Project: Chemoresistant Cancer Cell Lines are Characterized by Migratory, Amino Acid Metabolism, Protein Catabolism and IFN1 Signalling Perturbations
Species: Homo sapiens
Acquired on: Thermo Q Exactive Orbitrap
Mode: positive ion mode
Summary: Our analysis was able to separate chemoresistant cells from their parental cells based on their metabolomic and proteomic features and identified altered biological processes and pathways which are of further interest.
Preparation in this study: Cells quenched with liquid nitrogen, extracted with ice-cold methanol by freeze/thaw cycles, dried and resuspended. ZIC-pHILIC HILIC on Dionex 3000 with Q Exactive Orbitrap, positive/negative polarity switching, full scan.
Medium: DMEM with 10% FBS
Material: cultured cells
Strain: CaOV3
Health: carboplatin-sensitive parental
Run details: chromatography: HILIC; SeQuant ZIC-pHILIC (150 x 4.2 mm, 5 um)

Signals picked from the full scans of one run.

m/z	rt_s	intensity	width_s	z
228.0977	570	1.3e6	8	-
309.1446	570	1.2e6	12	-
144.9368	570	9.5e5	9	-
130.9666	571	2.2e6	103	-
301.1721	571	2.0e6	17	-
383.1811	571	1.9e6	11	-
595.2873	571	1.9e6	8	-
320.1515	571	1.8e6	19	-
192.0694	571	1.8e6	5	-
788.6109	571	1.7e6	15	-
201.0871	571	1.6e6	10	-
397.1031	571	1.5e6	12	-
395.2149	571	1.0e6	6	-
288.2534	571	9.9e5	8	-
732.5530	571	3.5e6	22	-
180.1018	571	2.5e6	13	-
527.2247	571	2.3e6	31	-
158.0813	571	2.1e6	17	-
194.0851	571	1.4e6	12	-
734.5642	571	1.2e6	8	-
333.1124	571	1.0e6	7	-
377.1741	572	7.0e6	29	1
294.1204	572	3.5e6	15	-
786.5991	573	4.1e6	24	-
174.1128	573	2.8e6	15	-
205.0643	573	2.3e6	15	-
294.1104	573	1.9e6	8	-
759.5706	573	1.4e6	7	-
176.0920	573	1.3e6	11	-
145.0026	573	1.2e6	13	-
761.5874	574	3.4e6	15	-
208.0640	574	2.1e6	13	-
459.2335	574	2.1e6	13	-
128.1071	574	1.6e6	19	-
123.9644	574	1.5e6	8	-
113.0348	574	1.3e6	5	-
366.1663	574	1.3e6	10	-
120.0449	575	2.3e6	22	-
392.1738	575	2.2e6	16	-
230.1384	575	2.1e6	7	-
